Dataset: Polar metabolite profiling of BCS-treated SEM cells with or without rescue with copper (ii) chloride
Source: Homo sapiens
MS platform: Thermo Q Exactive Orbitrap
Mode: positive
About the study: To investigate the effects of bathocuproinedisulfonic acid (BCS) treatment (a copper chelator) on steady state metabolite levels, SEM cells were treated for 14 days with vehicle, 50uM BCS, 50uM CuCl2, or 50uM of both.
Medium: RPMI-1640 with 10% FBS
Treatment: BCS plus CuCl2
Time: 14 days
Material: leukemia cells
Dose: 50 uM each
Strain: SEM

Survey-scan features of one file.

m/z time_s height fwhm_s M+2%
217.107 282 7.7e4 28 -
160.097 282 7.4e4 12 -
196.126 282 7.1e4 12 -
115.075 282 6.9e4 12 -
326.105 282 6.4e4 17 -
130.050 283 2.7e5 23 -
137.096 283 9.8e4 55 -
139.075 283 9.0e4 19 -
179.034 283 7.1e4 10 -
418.125 285 1.8e5 9 -
414.050 286 3.4e5 13 -
241.154 286 3.2e5 31 -
222.122 286 1.2e5 64 -
121.028 286 1.0e5 17 -
169.049 286 6.7e4 16 -
366.984 288 1.9e5 63 -
215.139 288 1.1e5 38 -
154.050 288 8.4e4 10 -
233.065 288 7.9e4 15 -
205.191 288 7.1e4 19 -
158.081 288 7.1e4 32 -
234.091 288 6.4e4 17 -
243.097 289 1.5e5 22 -
193.083 289 1.4e5 19 -
450.973 289 1.0e5 10 -
158.117 289 1.0e5 63 -
170.081 289 7.6e4 13 -
195.076 289 6.3e4 10 -
120.065 290 7.6e5 47 -
327.077 290 9.2e4 41 -
152.128 290 8.7e4 22 -
188.092 290 7.5e4 17 -
216.196 290 7.4e4 13 -
381.991 292 1.2e5 42 -
170.117 292 1.2e5 7 -
168.138 292 1.0e5 71 -
200.164 292 1.0e5 32 -
73.065 292 7.6e4 38 -
98.984 292 7.4e4 31 -
187.180 293 7.1e5 17 -
162.076 293 4.7e5 54 -
149.064 293 2.7e5 41 -
398.009 293 1.8e5 87 -
90.055 293 8.4e4 23 -
144.102 293 7.7e4 10 -
169.133 293 7.0e4 20 -
165.066 295 1.3e5 31 -
194.085 295 9.1e4 47 -
413.022 295 7.8e4 16 -
314.146 295 7.4e4 13 -
330.007 295 7.2e4 9 -
125.096 295 6.9e4 12 -
225.087 295 6.3e4 15 -
251.000 296 1.5e5 20 -
461.205 296 1.4e5 26 -
183.076 298 2.4e5 20 -
414.066 298 1.8e5 22 -
243.061 298 1.6e5 33 -
409.939 298 1.5e5 22 -
418.130 298 1.5e5 16 -
90.218 298 1.4e5 90 -
681.475 298 9.0e4 20 -
115.095 298 8.8e4 60 -
116.143 298 8.4e4 12 -
101.071 298 8.4e4 22 -
102.091 298 8.1e4 15 -
221.121 299 6.9e5 80 -
203.103 299 6.6e4 15 -
196.126 299 6.1e4 6 -
231.097 301 5.7e5 28 -
414.978 301 2.6e5 19 -
413.951 301 2.4e5 39 -
188.111 301 2.1e5 26 -
123.055 301 1.9e5 22 -
830.901 301 1.2e5 10 -
393.290 301 1.1e5 58 -
396.199 301 7.7e4 12 -
418.120 302 1.9e5 29 -
245.113 302 1.2e5 35 -
546.029 302 9.4e4 23 -
132.065 304 1.4e5 20 -
233.174 304 9.3e4 36 -
175.148 304 7.3e4 17 -
154.044 304 7.3e4 10 -
226.159 304 7.2e4 10 -
174.112 304 6.8e4 10 -
79.021 305 9.2e4 108 -
328.010 305 6.9e4 23 -
193.002 305 6.7e4 9 -
173.038 306 1.3e5 16 -
414.091 306 1.1e5 33 -
174.107 306 1.1e5 16 -
90.329 306 6.2e4 25 -
572.082 308 4.5e5 19 -
158.090 308 3.6e5 15 -
562.055 308 2.1e5 23 -
131.049 308 1.9e5 19 -
103.054 308 1.7e5 9 -
248.160 308 1.5e5 16 -
114.073 308 1.3e5 19 -
279.093 308 1.0e5 35 -
302.989 308 1.0e5 93 -
195.076 308 9.9e4 9 -
198.185 308 8.4e4 10 -
118.065 309 2.5e5 28 -
414.228 309 9.9e4 17 -
217.140 309 9.1e4 23 -
127.098 309 8.4e4 13 -
115.075 309 7.5e4 23 -
176.121 311 2.4e5 19 -
142.050 311 1.8e5 20 -
169.084 311 1.7e5 16 -
199.116 311 1.2e5 17 -
152.107 311 9.1e4 31 -
140.079 312 3.1e5 22 -
380.983 312 1.5e5 109 -
396.199 312 8.4e4 17 -
282.115 312 7.3e4 32 -
138.055 312 6.4e4 33 -
111.081 314 6.0e5 22 -
413.959 314 5.0e5 83 -
103.500 314 4.4e5 68 -
124.085 314 2.9e5 17 -
176.105 314 2.5e5 17 -
809.893 314 1.6e5 20 -
178.118 314 1.4e5 20 -
732.999 314 1.3e5 22 -
175.116 314 1.2e5 13 -
413.910 314 1.0e5 12 -
211.096 314 7.8e4 12 -
228.243 315 1.5e5 17 -
175.090 315 1.4e5 7 -
182.092 315 6.6e4 10 -
89.995 317 4.1e5 19 -
153.066 317 1.7e5 23 -
128.107 317 1.2e5 25 -
201.123 317 1.2e5 15 -
89.071 317 1.1e5 25 -
397.979 317 1.0e5 70 -
212.164 317 8.6e4 15 -
350.157 317 8.3e4 9 -
183.102 317 7.9e4 23 -
249.184 318 1.3e5 86 -
90.547 318 9.0e4 50 -
167.093 318 8.7e4 9 -
156.102 318 8.7e4 41 -
212.101 318 8.7e4 12 -
209.153 318 8.6e4 31 -
143.107 318 8.5e4 22 -
154.044 318 8.3e4 10 -
127.050 318 7.9e4 15 -
125.096 318 7.2e4 19 -
98.984 318 6.4e4 15 -
409.947 320 2.4e5 28 -
157.086 320 8.6e4 20 -
181.122 320 8.5e4 42 -
184.006 321 2.6e5 99 -
144.102 321 2.4e5 17 -
189.196 321 9.5e4 7 -
87.044 321 8.3e4 15 -
235.169 321 7.6e4 52 -
71.085 321 7.4e4 29 -
185.117 321 7.1e4 15 -
129.091 321 6.6e4 29 -
127.075 321 6.3e4 10 -
188.092 321 6.3e4 7 -
155.081 322 5.1e5 35 -
111.055 322 4.1e5 15 -
414.978 322 3.3e5 20 -
137.071 322 2.4e5 17 -
276.195 322 1.2e5 10 -
778.964 322 1.2e5 12 -
229.082 322 8.7e4 28 -
127.112 322 6.7e4 12 -
165.996 324 1.0e5 45 -
413.781 324 9.5e4 16 -
150.001 324 9.0e4 51 -
198.087 327 8.4e4 20 -
297.134 327 7.4e4 23 -
293.195 327 7.3e4 19 -
280.162 328 1.0e5 96 -
403.118 328 8.6e4 12 -
102.091 328 6.6e4 16 -
187.071 330 2.4e5 16 -
159.076 330 2.2e5 13 -
414.099 330 1.8e5 22 -
413.918 330 1.5e5 6 -
381.991 330 1.3e5 16 -
169.061 330 1.1e5 17 -
316.176 331 1.2e5 42 -
369.000 331 9.9e4 10 -
506.255 331 9.1e4 10 -
168.123 331 6.7e4 20 -
227.139 331 6.2e4 15 -
814.970 333 2.3e5 63 -
234.144 333 1.9e5 17 -
395.993 333 1.6e5 76 -
260.076 333 6.8e4 9 -
163.071 334 2.5e5 22 -
116.143 334 1.1e5 48 -
159.121 334 8.2e4 6 -
140.107 336 1.6e5 16 -
215.102 336 1.1e5 31 -
664.454 336 8.2e4 13 -
132.097 337 1.3e5 10 -
145.061 337 9.7e4 23 -
100.076 337 9.0e4 31 -
103.500 339 4.4e5 10 -
382.015 339 1.2e5 121 -
76.076 339 6.2e4 13 -
396.978 340 6.4e5 47 -
103.626 340 6.3e4 20 -
535.091 341 5.9e5 16 -
350.985 341 2.2e5 42 -
170.117 341 9.7e4 10 -
401.986 341 9.2e4 127 -
161.096 341 7.3e4 16 -
170.093 341 6.8e4 10 -
103.999 341 6.5e4 50 -
417.996 343 5.9e5 58 -
103.500 343 4.6e5 13 -
418.126 343 3.0e5 33 -
103.751 343 1.2e5 57 -
90.219 343 9.5e4 33 -
180.146 343 8.1e4 16 -
90.108 344 4.9e5 87 -
409.943 344 2.7e5 29 -
428.020 344 2.1e5 55 -
90.218 344 1.6e5 38 -
362.972 344 1.3e5 67 -
792.945 344 1.0e5 17 -
350.156 344 7.5e4 16 -
392.983 346 2.0e5 58 -
122.006 346 1.1e5 29 -
279.093 346 9.1e4 19 -
778.964 346 8.6e4 20 -
103.751 347 8.4e4 7 -
185.044 350 2.6e5 38 -
346.978 350 2.2e5 80 -
442.036 350 1.6e5 54 -
106.086 350 1.4e5 23 -
217.107 350 1.3e5 29 -
137.096 350 8.1e4 31 -
215.066 352 6.8e5 18 -
199.983 352 4.3e5 10 -
403.003 352 2.5e5 10 -
168.065 352 1.5e5 15 -
285.071 352 1.4e5 13 -
149.117 352 1.3e5 54 -
150.001 352 1.2e5 54 -
287.087 352 1.2e5 19 -
252.997 352 8.2e4 77 -
127.050 353 2.1e5 9 -
199.108 353 1.9e5 9 -
309.126 353 1.8e5 6 -
454.053 353 1.8e5 13 -
199.071 353 1.6e5 10 -
200.055 353 1.5e5 35 -
188.092 353 1.1e5 50 -
870.938 353 8.4e4 9 -
280.101 355 3.0e5 15 -
348.993 355 2.5e5 18 -
178.050 355 2.5e5 15 -
382.999 355 2.3e5 73 -
631.799 355 2.1e5 7 -
271.038 355 2.1e5 12 -
227.055 355 2.0e5 15 -
492.984 355 1.8e5 144 -
157.043 355 1.7e5 15 -
230.065 355 1.6e5 7 -
140.016 355 1.6e5 58 -
672.827 355 1.5e5 9 -
245.077 355 1.5e5 15 -
378.101 355 1.4e5 9 -
569.171 355 1.3e5 140 -
697.014 355 1.0e5 10 -
336.023 356 7.5e5 34 -
352.017 356 5.9e5 22 -
273.108 356 2.6e5 43 -
153.042 356 2.5e5 57 -
350.001 356 2.4e5 16 -
209.092 356 1.8e5 18 -
353.004 356 1.6e5 98 -
132.096 356 1.6e5 6 -
267.083 356 1.2e5 61 -
152.128 356 1.2e5 104 -
445.176 356 1.1e5 47 -
137.023 356 9.9e4 23 -
362.156 356 9.9e4 51 -
141.091 356 9.8e4 211 -
111.080 356 8.7e4 18 -
381.170 356 7.3e4 37 -
159.113 356 7.1e4 13 -
283.092 356 6.8e4 16 -
204.086 357 5.5e5 37 -
211.096 357 1.1e5 25 -
299.073 357 9.2e4 37 -
419.112 357 8.6e4 20 -
136.076 357 8.3e4 50 -
179.064 357 8.0e4 16 -
175.148 357 6.6e4 22 -
335.014 359 8.6e5 28 -
243.050 359 7.3e5 66 -
319.019 359 6.9e5 32 -
263.076 359 2.6e5 19 -
217.082 359 2.5e5 19 -
223.060 359 2.1e5 13 -
127.073 359 1.7e5 16 -
157.049 359 1.6e5 23 -
293.041 359 1.4e5 34 -
447.345 359 1.3e5 136 -
363.026 359 1.3e5 25 -
245.065 359 1.2e5 32 -
452.321 359 1.1e5 145 -
214.099 359 1.1e5 38 -
459.974 359 9.5e4 38 -
786.593 359 9.5e4 34 -
124.021 359 9.4e4 15 -
121.028 359 9.3e4 13 -
487.029 359 9.1e4 16 -
233.174 359 7.9e4 97 -
187.108 359 6.4e4 18 -
118.090 360 4.6e5 12 -
132.096 360 3.0e5 7 -
132.106 360 2.8e5 15 -
788.609 360 2.4e5 37 -
760.577 360 2.2e5 32 -
118.092 360 1.7e5 12 -
126.055 360 9.9e4 20 -
140.034 360 7.9e4 13 -
181.122 360 7.5e4 16 -
271.094 360 7.2e4 22 -
330.335 360 7.0e4 18 -
189.123 360 6.8e4 10 -
460.202 362 4.1e5 60 -
680.473 362 2.5e5 62 -
182.190 362 2.3e5 29 -
154.097 362 2.0e5 22 -
131.081 362 1.7e5 29 -
174.076 362 1.5e5 32 -
502.243 362 1.5e5 53 -
421.959 362 1.4e5 26 -
193.159 362 1.2e5 71 -
209.153 362 1.2e5 63 -
187.060 362 1.1e5 53 -
352.320 362 1.1e5 56 -
413.021 362 1.0e5 77 -
350.156 362 9.6e4 28 -
174.112 362 8.0e4 10 -
144.102 362 7.7e4 77 -
286.097 362 7.1e4 34 -
235.154 362 6.7e4 16 -
259.092 363 1.9e5 34 -
214.180 363 1.7e5 63 -
173.128 363 1.4e5 23 -
254.084 363 1.3e5 44 -
80.049 363 1.3e5 47 -
212.164 363 1.2e5 51 -
240.142 363 1.1e5 72 -
320.023 363 9.3e4 25 -
137.112 363 9.0e4 10 -
172.169 363 7.8e4 71 -
311.179 363 7.7e4 40 -
354.119 363 7.3e4 10 -
198.112 363 7.3e4 56 -
226.159 363 6.5e4 44 -
162.076 365 4.7e5 25 -
133.099 365 1.8e5 16 -
830.903 365 1.6e5 43 -
396.197 365 1.1e5 136 -
188.128 365 1.0e5 162 -
282.115 365 9.0e4 19 -
101.071 365 8.9e4 36 -
394.169 365 8.2e4 13 -
116.143 365 7.9e4 18 -
216.196 365 7.2e4 37 -
288.107 365 7.1e4 26 -
217.059 365 6.8e4 9 -
536.094 365 6.6e4 13 -
353.165 366 6.1e5 16 -
486.026 366 3.7e5 19 -
374.143 366 3.1e5 16 -
212.091 366 2.3e5 13 -
732.998 366 2.1e5 29 -
283.038 366 2.0e5 32 -
381.159 366 1.8e5 21 -
90.547 366 1.8e5 35 -
681.476 366 1.5e5 41 -
789.612 366 1.3e5 50 -
313.175 366 1.2e5 46 -
448.232 366 1.2e5 46 -
74.086 366 1.2e5 16 -
115.075 366 1.2e5 29 -
172.097 366 1.1e5 43 -
200.164 366 1.1e5 65 -
116.107 366 1.1e5 10 -
183.101 366 1.0e5 54 -
180.146 366 9.6e4 13 -
173.056 366 9.4e4 19 -
94.065 366 7.9e4 72 -
